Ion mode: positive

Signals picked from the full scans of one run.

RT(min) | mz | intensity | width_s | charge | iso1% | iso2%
15.34 | 600.537 | 5.3e1 | 4 | - | - | -
15.35 | 496.493 | 9.6e1 | 5 | - | - | -
15.35 | 145.960 | 5.8e1 | 2 | - | - | -
15.36 | 698.669 | 3.6e1 | 6 | - | - | -
15.36 | 599.512 | 2.4e1 | 4 | - | - | -
15.36 | 603.577 | 4.9e1 | 4 | - | - | -
15.36 | 456.472 | 3.9e1 | 6 | - | - | -
15.36 | 241.888 | 2.9e1 | 4 | - | - | -
15.36 | 599.626 | 2.7e1 | 3 | - | - | -
15.37 | 593.581 | 5.0e1 | 4 | - | - | -
15.38 | 113.971 | 2.9e1 | 7 | - | - | -
15.39 | 140.996 | 8.1e1 | 6 | - | - | -
15.39 | 662.678 | 7.9e1 | 5 | - | - | -
15.39 | 519.455 | 2.2e1 | 4 | - | - | -
15.40 | 144.985 | 8.4e1 | 10 | - | - | -
15.40 | 553.572 | 6.6e1 | 4 | - | - | -
15.40 | 101.013 | 2.1e1 | 4 | - | - | -
15.41 | 610.624 | 9.2e1 | 4 | - | - | -
15.41 | 579.580 | 8.6e1 | 3 | - | - | -
15.41 | 532.489 | 6.8e1 | 3 | - | - | -
15.41 | 672.658 | 4.7e1 | 2 | - | - | -
15.42 | 780.594 | 4.2e1 | 4 | - | - | -
15.42 | 658.635 | 6.3e1 | 4 | - | - | -
15.42 | 666.667 | 6.0e1 | 7 | - | - | -
15.43 | 498.506 | 7.8e1 | 10 | - | - | -
15.43 | 413.295 | 4.6e1 | 5 | - | - | -
15.43 | 654.594 | 4.2e1 | 4 | - | - | -
15.43 | 101.511 | 3.2e1 | 4 | - | - | -
15.44 | 609.614 | 7.0e1 | 6 | - | - | -
15.45 | 484.493 | 6.4e1 | 6 | - | - | -
15.46 | 611.631 | 5.6e1 | 6 | - | - | -
15.46 | 662.627 | 5.5e1 | 6 | - | - | -
15.46 | 656.626 | 5.2e1 | 4 | - | - | -
15.46 | 655.634 | 2.5e1 | 4 | - | - | -
15.47 | 482.478 | 7.0e1 | 9 | - | - | -
15.47 | 575.563 | 5.8e1 | 5 | - | - | -
15.47 | 601.552 | 4.2e1 | 6 | - | - | -
15.47 | 456.459 | 2.6e1 | 3 | - | - | -
15.47 | 183.968 | 2.6e1 | 5 | - | - | -
15.47 | 624.641 | 9.3e1 | 6 | - | - | -
15.47 | 715.708 | 1.8e1 | 7 | - | - | -
15.48 | 591.560 | 6.2e1 | 4 | - | - | -
15.48 | 527.515 | 4.4e1 | 4 | - | - | -
15.48 | 142.996 | 4.3e1 | 8 | - | - | -
15.49 | 506.473 | 6.7e1 | 8 | - | - | -
15.49 | 481.455 | 3.1e1 | 3 | - | - | -
15.49 | 738.665 | 2.2e1 | 5 | - | - | -
15.50 | 605.572 | 5.8e1 | 5 | - | - | -
15.50 | 690.740 | 3.4e1 | 4 | - | - | -
15.51 | 549.513 | 6.1e1 | 4 | - | - | -
15.51 | 637.633 | 4.6e1 | 4 | - | - | -
15.52 | 110.021 | 8.8e1 | 13 | - | - | -
15.52 | 662.667 | 8.3e1 | 3 | - | - | -
15.52 | 584.629 | 4.8e1 | 5 | - | - | -
15.52 | 559.510 | 2.8e1 | 5 | - | - | -
15.53 | 593.584 | 6.9e1 | 5 | - | - | -
15.53 | 740.715 | 2.7e1 | 4 | - | - | -
15.53 | 140.994 | 7.4e1 | 5 | - | - | -
15.53 | 499.511 | 2.7e1 | 6 | - | - | -
15.53 | 701.704 | 2.0e1 | 4 | - | - | -
15.54 | 144.987 | 8.6e1 | 5 | - | - | -
15.54 | 492.451 | 5.2e1 | 5 | - | - | -
15.54 | 722.716 | 2.6e1 | 4 | - | - | -
15.54 | 101.518 | 2.3e1 | 6 | - | - | -
15.55 | 456.470 | 3.1e1 | 5 | - | - | -
15.55 | 458.451 | 2.5e1 | 7 | - | - | -
15.56 | 113.017 | 8.7e1 | 12 | - | - | -
15.56 | 468.459 | 5.2e1 | 10 | - | - | -
15.56 | 188.974 | 1.9e1 | 5 | - | - | -
15.57 | 539.546 | 8.7e1 | 4 | - | - | -
15.57 | 587.547 | 5.2e1 | 3 | - | - | -
15.57 | 142.990 | 3.4e1 | 7 | - | - | -
15.58 | 579.569 | 8.9e1 | 8 | - | - | -
15.58 | 710.739 | 2.1e1 | 3 | - | - | -
15.58 | 674.651 | 7.6e1 | 4 | - | - | -
15.58 | 661.614 | 4.0e1 | 2 | - | - | -
15.59 | 660.649 | 9.3e1 | 7 | - | - | -
15.59 | 544.486 | 5.3e1 | 10 | - | - | -
15.59 | 497.489 | 4.4e1 | 6 | - | - | -
15.59 | 718.685 | 3.7e1 | 6 | - | - | -
15.59 | 158.968 | 3.5e1 | 6 | - | - | -
15.60 | 626.621 | 7.2e1 | 7 | - | - | -
15.60 | 628.587 | 6.9e1 | 2 | - | - | -
15.61 | 645.624 | 5.5e1 | 5 | - | - | -
15.61 | 507.474 | 3.7e1 | 4 | - | - | -
15.62 | 546.503 | 9.3e1 | 5 | - | - | -
15.62 | 642.621 | 6.2e1 | 4 | - | - | -
15.62 | 678.657 | 5.2e1 | 5 | - | - | -
15.63 | 603.568 | 6.7e1 | 4 | - | - | -
15.63 | 556.562 | 6.6e1 | 5 | - | - | -
15.64 | 553.544 | 8.7e1 | 5 | - | - | -
15.64 | 140.998 | 7.3e1 | 14 | - | - | -
15.64 | 633.606 | 7.2e1 | 6 | - | - | -
15.64 | 631.594 | 5.5e1 | 5 | - | - | -
15.64 | 422.358 | 1.9e1 | 5 | - | - | -
15.64 | 624.634 | 9.4e1 | 4 | - | - | -
15.65 | 494.471 | 6.8e1 | 7 | 1 | 48 | -
15.65 | 700.664 | 5.4e1 | 6 | - | - | -
15.65 | 100.012 | 4.2e1 | 9 | - | - | -
15.65 | 693.691 | 3.0e1 | 6 | - | - | -
15.66 | 595.604 | 9.4e1 | 3 | - | - | -
15.66 | 600.556 | 9.1e1 | 9 | - | - | -
15.66 | 586.537 | 8.9e1 | 7 | - | - | -
15.66 | 565.546 | 8.8e1 | 6 | - | - | -
15.66 | 500.500 | 2.8e1 | 4 | - | - | -
15.66 | 188.983 | 1.8e1 | 5 | - | - | -
15.67 | 539.544 | 7.8e1 | 4 | - | - | -
15.67 | 677.661 | 4.3e1 | 5 | - | - | -
15.67 | 728.708 | 4.1e1 | 4 | - | - | -
15.67 | 671.690 | 2.4e1 | 7 | - | - | -
15.68 | 553.561 | 9.4e1 | 4 | - | - | -
15.68 | 658.641 | 8.6e1 | 6 | - | - | -
15.68 | 529.572 | 1.9e1 | 6 | - | - | -
15.69 | 484.473 | 6.1e1 | 6 | - | - | -
15.69 | 645.594 | 4.8e1 | 2 | - | - | -
15.69 | 673.658 | 4.3e1 | 5 | - | - | -
15.69 | 666.646 | 5.7e1 | 4 | - | - | -
15.69 | 146.981 | 4.9e1 | 9 | - | - | -
15.70 | 520.489 | 9.4e1 | 5 | - | - | -
15.70 | 528.546 | 7.2e1 | 11 | - | - | -
15.70 | 100.016 | 2.4e1 | 4 | - | - | -
15.71 | 110.022 | 6.7e1 | 19 | - | - | -
15.72 | 141.964 | 9.6e1 | 5 | - | - | -
15.72 | 551.543 | 8.7e1 | 3 | - | - | -
15.72 | 629.584 | 4.3e1 | 4 | - | - | -
15.73 | 621.613 | 8.7e1 | 6 | - | - | -
15.73 | 603.563 | 7.3e1 | 6 | - | - | -
15.74 | 555.581 | 7.3e1 | 6 | - | - | -
15.74 | 702.697 | 5.8e1 | 8 | - | - | -
15.74 | 734.741 | 3.5e1 | 4 | - | - | -
15.75 | 638.664 | 9.9e1 | 4 | - | - | -
15.75 | 581.581 | 9.3e1 | 7 | - | - | -
15.75 | 619.583 | 7.0e1 | 4 | - | - | -
15.75 | 506.464 | 8.4e1 | 6 | - | - | -
15.75 | 637.633 | 6.8e1 | 9 | - | - | -
15.75 | 114.021 | 2.2e1 | 3 | - | - | -
15.76 | 563.549 | 8.4e1 | 7 | - | - | -
15.76 | 339.336 | 2.7e1 | 4 | - | - | -
15.77 | 607.596 | 9.9e1 | 13 | - | - | -
15.77 | 484.490 | 6.0e1 | 7 | - | - | -
15.77 | 665.747 | 2.7e1 | 6 | - | - | -
15.78 | 664.671 | 9.8e1 | 17 | - | - | -
15.78 | 494.468 | 8.0e1 | 12 | - | - | -
15.78 | 690.701 | 7.2e1 | 4 | - | - | -
15.78 | 672.663 | 6.9e1 | 4 | - | - | -
15.79 | 139.987 | 5.6e1 | 3 | - | - | -
15.80 | 698.672 | 5.0e1 | 5 | - | - | -
15.80 | 719.766 | 2.3e1 | 6 | - | - | -
15.80 | 144.985 | 9.6e1 | 22 | - | - | -
15.80 | 561.529 | 6.1e1 | 6 | - | - | -
15.81 | 142.995 | 2.2e1 | 3 | - | - | -
15.82 | 498.503 | 9.3e1 | 4 | - | - | -
15.82 | 601.557 | 5.5e1 | 7 | - | - | -
15.82 | 559.506 | 4.1e1 | 3 | - | - | -
15.82 | 114.015 | 1.5e1 | 4 | - | - | -
15.84 | 186.988 | 8.0e1 | 7 | - | - | -
15.84 | 665.695 | 3.7e1 | 3 | - | - | -
15.84 | 464.414 | 2.9e1 | 6 | - | - | -
15.84 | 671.589 | 2.7e1 | 6 | - | - | -
15.85 | 143.963 | 7.2e1 | 7 | - | - | -
15.85 | 112.519 | 5.0e1 | 6 | - | - | -
15.85 | 103.955 | 1.6e1 | 5 | - | - | -
15.86 | 182.975 | 8.9e1 | 4 | - | - | -
15.86 | 649.645 | 8.6e1 | 6 | - | - | -
15.86 | 496.475 | 7.2e1 | 5 | - | - | -
15.86 | 587.537 | 5.0e1 | 5 | - | - | -
15.86 | 676.675 | 9.8e1 | 6 | - | - | -
15.86 | 570.582 | 6.3e1 | 4 | - | - | -
15.88 | 591.570 | 8.7e1 | 4 | - | - | -
15.88 | 141.966 | 7.4e1 | 6 | - | - | -
15.88 | 690.663 | 7.0e1 | 4 | - | - | -
15.88 | 613.543 | 3.2e1 | 4 | - | - | -
15.88 | 442.452 | 1.9e1 | 4 | - | - | -
15.89 | 674.665 | 9.8e1 | 9 | - | - | -
15.89 | 678.679 | 8.6e1 | 4 | - | - | -
15.89 | 626.625 | 7.3e1 | 5 | - | - | -
15.89 | 643.602 | 4.6e1 | 9 | - | - | -
15.89 | 774.777 | 1.5e1 | 5 | - | - | -
15.90 | 539.544 | 8.5e1 | 4 | - | - | -
15.90 | 673.648 | 4.3e1 | 5 | - | - | -
15.90 | 430.926 | 3.1e1 | 6 | - | - | -
15.91 | 551.531 | 8.7e1 | 6 | - | - | -
15.91 | 509.490 | 4.3e1 | 3 | - | - | -
15.91 | 586.546 | 9.0e1 | 5 | - | - | -
15.91 | 186.983 | 8.4e1 | 5 | - | - | -
15.91 | 633.627 | 8.3e1 | 5 | - | - | -
15.91 | 537.515 | 7.8e1 | 6 | - | - | -
15.91 | 141.960 | 6.6e1 | 4 | - | - | -
15.91 | 139.990 | 6.5e1 | 5 | - | - | -
15.91 | 485.343 | 4.7e1 | 6 | - | - | -
15.91 | 722.701 | 3.4e1 | 4 | - | - | -
15.92 | 635.620 | 7.0e1 | 8 | - | - | -
15.92 | 487.355 | 3.0e1 | 6 | - | - | -
15.93 | 619.591 | 9.4e1 | 5 | - | - | -
15.93 | 647.622 | 6.8e1 | 5 | - | - | -
15.93 | 481.444 | 2.3e1 | 5 | - | - | -
15.94 | 633.615 | 8.9e1 | 3 | - | - | -
15.94 | 637.631 | 8.7e1 | 5 | - | - | -
15.94 | 112.526 | 3.7e1 | 7 | - | - | -
15.94 | 517.460 | 2.3e1 | 5 | - | - | -
